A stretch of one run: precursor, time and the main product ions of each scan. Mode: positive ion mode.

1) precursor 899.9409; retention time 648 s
strong (>30%): 600.504 601.519 602.521 882.763
medium (5-30%): 184.075 599.503 603.537 604.544 617.559
weak (<5%): 864.742 864.779 895.789 896.825

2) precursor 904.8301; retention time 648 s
strong (>30%): 577.515 603.529 605.544 631.563 904.824
medium (5-30%): 265.253 604.545 606.582 606.954 607.159 607.542 887.801 901.929
weak (<5%): 339.289 341.305 607.354

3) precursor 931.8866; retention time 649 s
strong (>30%): 603.534 604.537 631.565 632.567
medium (5-30%): 914.824
weak (<5%): 630.552

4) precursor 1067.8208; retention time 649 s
strong (>30%): 195.036 873.714
medium (5-30%): 184.074 872.710 909.789

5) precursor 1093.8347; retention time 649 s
strong (>30%): 195.035 1093.834
medium (5-30%): 899.726 909.763 998.807 1028.824
weak (<5%): 116.967 879.804 899.780 904.833 906.821 935.802 1033.713 1075.941

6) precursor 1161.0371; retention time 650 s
strong (>30%): 1143.020 1161.033
medium (5-30%): 630.618
weak (<5%): 264.266 612.611 632.627 648.625 792.658 878.806 904.839

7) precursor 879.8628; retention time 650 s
strong (>30%): 577.516 578.519 579.531 580.534 605.547 606.550
medium (5-30%): 862.792 876.996
weak (<5%): 265.253 552.506

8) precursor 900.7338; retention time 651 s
strong (>30%): 601.518 603.534
medium (5-30%): 184.073 883.773
weak (<5%): 599.501

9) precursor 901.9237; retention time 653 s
strong (>30%): 601.518 602.522 604.537
medium (5-30%): 184.074 603.533 884.775

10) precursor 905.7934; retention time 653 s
strong (>30%): 603.529 604.533 605.544 606.547
medium (5-30%): 265.253 577.517 578.520 607.572 608.163 608.562 631.563 632.567 888.806 902.929
weak (<5%): 266.257 339.290 576.504

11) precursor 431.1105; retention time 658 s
strong (>30%): 195.037 237.084
medium (5-30%): 116.969 431.112
weak (<5%): 134.979

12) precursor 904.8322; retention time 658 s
strong (>30%): 603.529 605.544 904.823
medium (5-30%): 265.253 575.501 577.517 604.547 607.159 607.558 631.564 887.802 901.927
weak (<5%): 339.289 341.304 606.584 606.955 607.355

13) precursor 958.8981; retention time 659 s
strong (>30%): 601.511 602.521 603.528 631.558 658.585 659.590 660.597 661.601 941.843
medium (5-30%): 599.503 600.505 605.543 629.543 630.553 632.568 633.572 657.581 900.741

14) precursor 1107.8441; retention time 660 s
strong (>30%): 195.036 1107.847
medium (5-30%): 913.802
weak (<5%): 116.969 237.084

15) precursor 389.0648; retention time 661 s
strong (>30%): 195.037
medium (5-30%): 116.969 371.056 389.065
weak (<5%): 134.979

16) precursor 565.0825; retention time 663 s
strong (>30%): 371.054
medium (5-30%): 195.036 329.006 565.083
weak (<5%): 116.968 268.951 310.998 353.044

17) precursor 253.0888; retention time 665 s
strong (>30%): 59.063 116.968 195.037
medium (5-30%): 134.979 253.090

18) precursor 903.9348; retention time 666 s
strong (>30%): 603.531 604.535
medium (5-30%): 601.515 602.519 605.547 606.550 886.788

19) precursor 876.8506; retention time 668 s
strong (>30%): 577.518 603.533
medium (5-30%): 575.503 576.507 578.525 579.535 602.523 605.546 859.778
weak (<5%): 589.546

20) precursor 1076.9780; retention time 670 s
strong (>30%): 882.762 1076.975
medium (5-30%): 195.035 521.459 523.470 547.470 549.486 551.502 575.500 577.517 777.699 803.709 1058.923
weak (<5%): 775.672 881.751 999.795 1029.829 1059.965

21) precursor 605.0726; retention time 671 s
strong (>30%): 217.018 411.046

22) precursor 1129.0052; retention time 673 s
strong (>30%): 855.742 1129.007
medium (5-30%): 573.487 575.503 577.517 599.501 601.519 603.533 829.725 831.739 857.753 1111.978
weak (<5%): 547.473 549.488 551.502 827.716 837.735

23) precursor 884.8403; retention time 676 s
strong (>30%): 587.576 884.837
medium (5-30%): 535.544 585.560 589.590 867.813
weak (<5%): 559.545 561.562 599.504 611.580 881.759

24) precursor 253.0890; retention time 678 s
strong (>30%): 59.063 116.969 195.036
medium (5-30%): 134.979 253.090
weak (<5%): 88.938 114.953 152.990

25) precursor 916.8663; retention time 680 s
strong (>30%): 617.586 619.601 916.859
medium (5-30%): 601.519 643.602 645.618 899.841
weak (<5%): 575.505

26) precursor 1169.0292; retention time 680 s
strong (>30%): 1169.039
medium (5-30%): 601.518 603.531 613.519 615.533 869.759 871.777 895.773
weak (<5%): 575.504 577.523 587.500 589.513 599.505 867.738 881.755 897.789 912.795 1151.993

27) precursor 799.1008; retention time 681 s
strong (>30%): 217.018 411.046 605.075
medium (5-30%): 587.064 799.103
weak (<5%): 393.035

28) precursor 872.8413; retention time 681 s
strong (>30%): 184.074 573.558 575.502 575.573 599.503 601.518 855.742
medium (5-30%): 263.238 573.487 577.515 687.625 855.809
weak (<5%): 265.253 601.591 603.534 837.733 869.947

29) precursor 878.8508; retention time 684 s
strong (>30%): 577.518 578.522 579.530 605.547
medium (5-30%): 591.568 603.532 604.537 861.802
weak (<5%): 576.502 593.586

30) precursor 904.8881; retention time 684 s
strong (>30%): 603.534 604.539 605.547
medium (5-30%): 607.583 631.567 887.807
weak (<5%): 577.519 619.599

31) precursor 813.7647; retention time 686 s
strong (>30%): 184.073 813.761
weak (<5%): 535.531 633.640 795.683

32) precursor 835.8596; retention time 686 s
strong (>30%): 535.543 536.546 561.559 562.562
medium (5-30%): 563.576 564.577 818.800
weak (<5%): 534.529 776.589

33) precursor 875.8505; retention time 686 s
strong (>30%): 575.504 576.507 577.518 578.522 601.519 602.523 690.645
medium (5-30%): 603.534 604.536 858.761
weak (<5%): 59.063

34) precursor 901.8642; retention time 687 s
strong (>30%): 601.518 602.522 604.538
medium (5-30%): 603.534 884.778
weak (<5%): 59.063 600.506

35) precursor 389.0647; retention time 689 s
strong (>30%): 116.968 195.036
medium (5-30%): 371.055 389.067
weak (<5%): 134.978

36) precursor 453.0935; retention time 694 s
strong (>30%): 217.019 259.065 453.094

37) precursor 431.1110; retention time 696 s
strong (>30%): 195.036 237.084
medium (5-30%): 116.968 431.114

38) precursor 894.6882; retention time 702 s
strong (>30%): 894.692
medium (5-30%): 711.625 835.617
weak (<5%): 184.073 207.999 579.530 593.584 595.595 597.483 620.610 621.614 689.645 809.657 856.511 877.710 877.861

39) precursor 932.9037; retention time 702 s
strong (>30%): 633.596
medium (5-30%): 100.113 603.535 604.535 605.545 619.603 631.566 632.571 635.632 645.615 647.637 659.628 874.716 915.873
weak (<5%): 88.077 575.509 589.519 673.647

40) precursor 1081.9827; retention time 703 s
strong (>30%): 1081.978
medium (5-30%): 195.036 887.740
weak (<5%): 59.063 116.968 184.072 196.040 237.085 253.093 835.650 845.688 886.706 887.771 899.833 907.776 1045.914 1046.886 1064.902

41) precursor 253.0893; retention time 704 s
strong (>30%): 59.064 116.969 195.037
medium (5-30%): 134.979 253.091

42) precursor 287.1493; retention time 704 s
strong (>30%): 116.968 195.005 234.233 252.207 270.215 270.280 287.147
medium (5-30%): 59.062 69.038 82.074 108.887 108.908 111.120 123.119 148.125 252.131 270.167 270.248

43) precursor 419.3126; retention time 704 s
strong (>30%): 149.024 275.169 419.309
medium (5-30%): 71.090 85.101 127.150 155.019 167.034 195.035 237.078 275.183 293.176 299.011 366.326 384.322 402.334 402.350
weak (<5%): 80.953

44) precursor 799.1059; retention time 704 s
strong (>30%): 217.019 411.048 605.073
medium (5-30%): 799.100
weak (<5%): 393.034 587.062

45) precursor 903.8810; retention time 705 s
strong (>30%): 603.534 604.538
medium (5-30%): 601.519 602.521 605.547 606.550 886.792

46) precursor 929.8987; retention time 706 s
strong (>30%): 59.063 602.517 629.551 630.557 632.569 907.774
medium (5-30%): 184.073 601.520 603.538 604.535 619.603 631.566 647.625 673.662 735.561 871.701 912.806 912.839

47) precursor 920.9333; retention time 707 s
strong (>30%): 619.602 621.617 647.633
medium (5-30%): 577.518 591.570 593.584 605.550 903.872
weak (<5%): 551.504 661.612

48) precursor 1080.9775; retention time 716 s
strong (>30%): 1080.987
medium (5-30%): 195.036 599.501 783.721 1063.961
weak (<5%): 116.969 196.040 521.484 571.464 781.699 785.735 809.745 844.683 886.728 907.771 995.882 1022.927 1047.920

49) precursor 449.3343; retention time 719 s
strong (>30%): 59.063 195.036 196.039 253.092 368.337 449.329
medium (5-30%): 116.964 197.038 217.019 239.002 255.091 255.152 255.181 328.985 345.005 373.073 386.352 388.980

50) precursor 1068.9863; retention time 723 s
strong (>30%): 1068.984
medium (5-30%): 573.485 601.516 769.702 771.719 797.734 1051.958
weak (<5%): 195.035 575.502 795.719 799.748 874.712 1033.950

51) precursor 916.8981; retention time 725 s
strong (>30%): 617.622 645.654 916.903
medium (5-30%): 59.063 559.543 561.561 573.560 575.577 587.578 589.592 603.537 617.551 619.643 631.636 899.880
weak (<5%): 601.518 603.605 643.640

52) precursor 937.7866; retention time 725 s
strong (>30%): 855.738 879.731 879.768
medium (5-30%): 59.063 636.604 655.554 833.524 852.732 855.785 874.630 877.701 877.738 895.672 920.859
weak (<5%): 782.594 852.696 875.519 898.697

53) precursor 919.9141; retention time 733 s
strong (>30%): 59.063 620.565 832.588 837.681
medium (5-30%): 88.077 603.540 604.537 606.557 618.548 619.557 632.641 834.667 859.595 909.788

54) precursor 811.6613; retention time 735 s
strong (>30%): 811.660
medium (5-30%): 184.074 628.538 752.519 752.584 793.674
weak (<5%): 146.982 207.996 264.270 552.505 606.547 628.604 631.619 691.655 713.644 751.572 753.582 809.008

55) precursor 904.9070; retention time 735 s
strong (>30%): 603.534 604.537 605.547
medium (5-30%): 561.560 575.576 605.622 633.654 887.797
weak (<5%): 547.545 577.518 602.526 607.559 619.636 631.567

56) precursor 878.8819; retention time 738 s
strong (>30%): 577.517 578.522 579.529 604.538 605.545
medium (5-30%): 576.506 603.534 861.782
weak (<5%): 535.545 549.562 563.577 591.608 605.617

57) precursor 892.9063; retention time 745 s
strong (>30%): 563.576 892.902
medium (5-30%): 535.543 549.561 577.589 591.606 593.545 605.622 619.639 833.604
weak (<5%): 59.063 591.530 592.541 605.549 633.656 709.608 810.587 857.706

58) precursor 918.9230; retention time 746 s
strong (>30%): 575.576 918.916
medium (5-30%): 59.063 547.543 561.559 589.590 619.565 619.637 647.669 831.585
weak (<5%): 563.576 591.603 603.608 605.618 631.636 633.650 645.650 901.891

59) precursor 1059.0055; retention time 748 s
strong (>30%): 1059.002
medium (5-30%): 549.487 577.517 759.718 785.734
weak (<5%): 563.502 603.530 757.695 787.750 799.752 813.768 1041.978

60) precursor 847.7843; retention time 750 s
strong (>30%): 576.507 662.616
medium (5-30%): 184.074 547.471 548.476 549.486 550.490 573.488 574.492 575.503 602.521 661.615 789.619
weak (<5%): 601.517 830.745

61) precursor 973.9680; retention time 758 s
strong (>30%): 973.963
medium (5-30%): 59.063 88.077
weak (<5%): 195.033 603.530 689.626 689.661 826.570 853.688 866.670 873.718 874.663 874.707 905.761 913.597 913.672 970.811 970.925

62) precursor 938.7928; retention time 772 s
strong (>30%): 853.723 856.746 878.732 880.744
medium (5-30%): 59.063 744.598 774.559 798.537 853.538 856.509 875.601 875.651 878.519 878.565 880.665 880.695 894.693 935.812

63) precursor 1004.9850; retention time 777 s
strong (>30%): 619.603 647.632 677.681 1004.995
medium (5-30%): 675.666 689.647 717.673 987.966
weak (<5%): 621.612 649.649 661.612 731.730 810.603 922.719 941.608

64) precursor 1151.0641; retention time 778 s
strong (>30%): 1151.066
medium (5-30%): 599.504 853.796 1134.041
weak (<5%): 601.515 851.782 855.818

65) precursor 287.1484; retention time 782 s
strong (>30%): 113.059 116.966 150.957 194.999 252.202 270.211 270.278 287.145
medium (5-30%): 59.062 116.975 139.000 152.949 166.957 166.986 193.000 227.022 269.021 269.203

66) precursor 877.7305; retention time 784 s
strong (>30%): 577.518 578.521 603.533 604.537
medium (5-30%): 576.504
weak (<5%): 575.501 579.529 580.536 692.648 860.778

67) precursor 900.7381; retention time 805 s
strong (>30%): 601.518 603.534
medium (5-30%): 883.773

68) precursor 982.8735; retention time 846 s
strong (>30%): 982.880
medium (5-30%): 100.113 788.614
weak (<5%): 184.073 866.649 897.710 922.629 965.732

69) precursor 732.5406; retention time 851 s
strong (>30%): 184.073
medium (5-30%): 339.287 340.291 341.296 393.298 496.517 591.564
weak (<5%): 185.076 723.946

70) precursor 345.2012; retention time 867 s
strong (>30%): 181.015 262.982 328.082
medium (5-30%): 59.063 104.993 165.007 180.979 199.025 241.072 285.071 328.206
weak (<5%): 195.038 216.026 225.008 252.050 285.101 313.095 327.075

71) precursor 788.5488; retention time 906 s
strong (>30%): 184.074 603.535
weak (<5%): 690.648

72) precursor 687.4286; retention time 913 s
strong (>30%): 687.433
medium (5-30%): 133.086 239.000 433.032 678.920
weak (<5%): 89.061 177.111 217.017 221.137 356.071 393.031 430.088 431.091 432.086 609.042 627.046 627.063 627.180

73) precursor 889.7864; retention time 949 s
strong (>30%): 889.798
medium (5-30%): 59.063 704.661
weak (<5%): 590.521 590.543 591.531 602.522 604.534 605.546 690.672 703.633 704.713 742.468 790.551 802.544 829.516 853.557 881.747

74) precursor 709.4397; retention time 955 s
strong (>30%): 709.446
medium (5-30%): 411.043 605.063 611.480 700.938
weak (<5%): 89.060 133.086 177.111 195.037 217.014 221.142 237.086 455.004 587.063 589.556 611.530 649.030 649.118

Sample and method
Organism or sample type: Mus musculus
Run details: material: sciatic nerve; treatment: high-fat diet (54% kcal lard); time: 36 weeks of age; strain: BKS (C57BLKS/J); method: QTOF positive mode; genotype: db/+ heterozygote
Project: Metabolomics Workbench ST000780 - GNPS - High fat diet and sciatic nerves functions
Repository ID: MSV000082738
